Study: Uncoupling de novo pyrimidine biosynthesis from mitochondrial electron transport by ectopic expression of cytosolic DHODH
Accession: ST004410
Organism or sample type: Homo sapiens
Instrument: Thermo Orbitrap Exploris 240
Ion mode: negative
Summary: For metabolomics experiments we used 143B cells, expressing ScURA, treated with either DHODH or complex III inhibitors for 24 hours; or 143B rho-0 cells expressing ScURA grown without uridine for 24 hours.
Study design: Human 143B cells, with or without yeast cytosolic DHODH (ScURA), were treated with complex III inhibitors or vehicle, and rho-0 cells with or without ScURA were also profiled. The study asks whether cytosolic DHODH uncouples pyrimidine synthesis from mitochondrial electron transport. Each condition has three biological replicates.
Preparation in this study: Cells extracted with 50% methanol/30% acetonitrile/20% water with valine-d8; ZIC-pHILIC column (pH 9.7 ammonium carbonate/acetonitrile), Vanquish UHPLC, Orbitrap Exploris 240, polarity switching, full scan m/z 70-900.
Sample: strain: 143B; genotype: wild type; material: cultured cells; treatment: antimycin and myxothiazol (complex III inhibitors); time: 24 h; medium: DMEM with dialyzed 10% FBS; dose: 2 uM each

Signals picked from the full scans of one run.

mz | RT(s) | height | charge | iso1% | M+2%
281.249 | 1266 | 2.2e5 | - | - | -
165.041 | 1267 | 1.5e5 | - | - | -
101.061 | 1271 | 1.7e6 | - | - | -
257.240 | 1271 | 2.2e5 | - | - | -
241.217 | 1271 | 1.8e5 | - | - | -
128.997 | 1271 | 1.7e5 | - | - | -
85.030 | 1272 | 2.7e5 | - | - | -
377.982 | 1272 | 2.4e5 | - | - | -
237.134 | 1272 | 2.1e5 | - | - | -
297.244 | 1272 | 2.0e5 | - | - | -
60.986 | 1273 | 6.8e5 | - | - | -
293.176 | 1273 | 2.3e5 | - | - | -
61.000 | 1274 | 7.5e5 | - | - | -
239.140 | 1279 | 3.6e5 | - | - | -
204.913 | 1279 | 2.3e5 | - | - | -
169.098 | 1279 | 2.1e5 | - | - | -
255.237 | 1280 | 2.3e5 | - | - | -
235.121 | 1281 | 2.7e5 | - | - | -
60.986 | 1283 | 6.3e5 | - | - | -
115.076 | 1283 | 1.5e5 | - | - | -
61.001 | 1284 | 5.0e5 | - | - | -
253.217 | 1284 | 3.1e5 | - | - | -
98.967 | 1284 | 3.0e5 | - | - | -
269.212 | 1286 | 5.3e5 | - | - | -
281.249 | 1287 | 1.9e5 | - | - | -
312.914 | 1289 | 2.3e5 | - | - | -
205.160 | 1291 | 2.0e5 | - | - | -
293.176 | 1293 | 2.2e5 | - | - | -
162.960 | 1296 | 3.4e5 | - | - | -
74.025 | 1296 | 1.5e5 | - | - | -
143.071 | 1298 | 1.7e5 | - | - | -
166.994 | 1299 | 2.2e5 | - | - | -
165.041 | 1299 | 2.0e5 | - | - | -
377.982 | 1299 | 1.9e5 | - | - | -
283.259 | 1299 | 1.8e5 | - | - | -
162.982 | 1301 | 1.7e5 | - | - | -
80.012 | 1303 | 2.0e5 | - | - | -
87.009 | 1305 | 2.1e5 | - | - | -
129.056 | 1305 | 1.9e5 | - | - | -
60.986 | 1306 | 6.5e5 | - | - | -
61.005 | 1306 | 2.6e5 | - | - | -
185.118 | 1306 | 2.2e5 | - | - | -
241.217 | 1306 | 2.0e5 | - | - | -
60.999 | 1307 | 7.0e5 | - | - | -
226.864 | 1307 | 5.7e5 | - | - | -
255.237 | 1307 | 2.3e5 | - | - | -
199.000 | 1307 | 2.1e5 | - | - | -
85.030 | 1308 | 2.6e5 | - | - | -
117.019 | 1310 | 2.7e5 | - | - | -
87.045 | 1310 | 2.7e5 | - | - | -
297.244 | 1313 | 1.7e5 | - | - | -
131.071 | 1313 | 1.4e5 | - | - | -
235.121 | 1314 | 2.6e5 | - | - | -
146.966 | 1315 | 2.7e5 | - | - | -
237.134 | 1316 | 2.3e5 | - | - | -
140.978 | 1317 | 2.9e5 | - | - | -
293.176 | 1317 | 2.8e5 | - | - | -
241.217 | 1317 | 2.1e5 | - | - | -
129.056 | 1318 | 1.9e5 | - | - | -
128.997 | 1319 | 2.0e5 | - | - | -
312.914 | 1321 | 1.8e5 | - | - | -
257.240 | 1321 | 1.6e5 | - | - | -
244.906 | 1323 | 1.9e5 | - | - | -
87.009 | 1324 | 1.8e5 | - | - | -
171.103 | 1327 | 3.7e5 | - | - | -
178.903 | 1328 | 2.4e5 | - | - | -
169.098 | 1328 | 1.8e5 | - | - | -
140.978 | 1332 | 2.5e5 | - | - | -
98.967 | 1332 | 2.1e5 | - | - | -
143.071 | 1332 | 1.5e5 | - | - | -
294.904 | 1333 | 2.2e5 | - | - | -
102.064 | 1334 | 1.7e5 | - | - | -
60.009 | 1335 | 2.7e5 | - | - | -
115.076 | 1335 | 1.8e5 | - | - | -
84.009 | 1336 | 2.8e5 | - | - | -
400.867 | 1337 | 1.9e5 | - | - | -
61.000 | 1338 | 8.1e5 | - | - | -
199.170 | 1338 | 6.2e5 | - | - | -
297.244 | 1338 | 1.8e5 | - | - | -
61.014 | 1338 | 1.5e5 | - | - | -
169.098 | 1340 | 2.1e5 | - | - | -
204.913 | 1340 | 1.5e5 | - | - | -
89.043 | 1342 | 2.7e5 | - | - | -
129.056 | 1342 | 2.7e5 | - | - | -
235.121 | 1342 | 2.2e5 | - | - | -
257.240 | 1344 | 2.2e5 | - | - | -
162.960 | 1345 | 4.1e5 | - | - | -
294.904 | 1345 | 2.2e5 | - | - | -
325.184 | 1349 | 1.9e5 | - | - | -
204.913 | 1350 | 1.8e5 | - | - | -
80.012 | 1352 | 1.9e5 | - | - | -
293.176 | 1352 | 1.9e5 | - | - | -
311.169 | 1352 | 1.3e5 | - | - | -
223.028 | 1352 | 1.3e5 | - | - | -
60.999 | 1353 | 5.4e5 | - | - | -
85.030 | 1353 | 2.3e5 | - | - | -
255.237 | 1354 | 2.2e5 | - | - | -
205.160 | 1355 | 1.9e5 | - | - | -
60.009 | 1356 | 2.4e5 | - | - | -
281.249 | 1356 | 1.9e5 | - | - | -
334.896 | 1357 | 2.4e5 | - | - | -
166.994 | 1357 | 1.7e5 | - | - | -
89.043 | 1359 | 1.9e5 | - | - | -
178.903 | 1360 | 2.2e5 | - | - | -
96.009 | 1360 | 1.3e5 | - | - | -
290.029 | 1361 | 2.2e5 | - | - | -
143.108 | 1361 | 2.0e5 | - | - | -
60.991 | 1363 | 9.9e5 | - | - | -
293.176 | 1366 | 1.9e5 | - | - | -
269.249 | 1368 | 2.0e5 | - | - | -
71.014 | 1369 | 1.6e5 | - | - | -
140.978 | 1370 | 2.2e5 | - | - | -
297.244 | 1371 | 2.1e5 | - | - | -
257.240 | 1371 | 2.0e5 | - | - | -
185.118 | 1371 | 1.6e5 | - | - | -
226.863 | 1372 | 5.8e5 | - | - | -
312.011 | 1373 | 2.4e5 | - | - | -
238.128 | 1373 | 1.7e5 | - | - | -
171.103 | 1375 | 3.7e5 | - | - | -
117.019 | 1375 | 2.6e5 | - | - | -
255.237 | 1375 | 2.4e5 | - | - | -
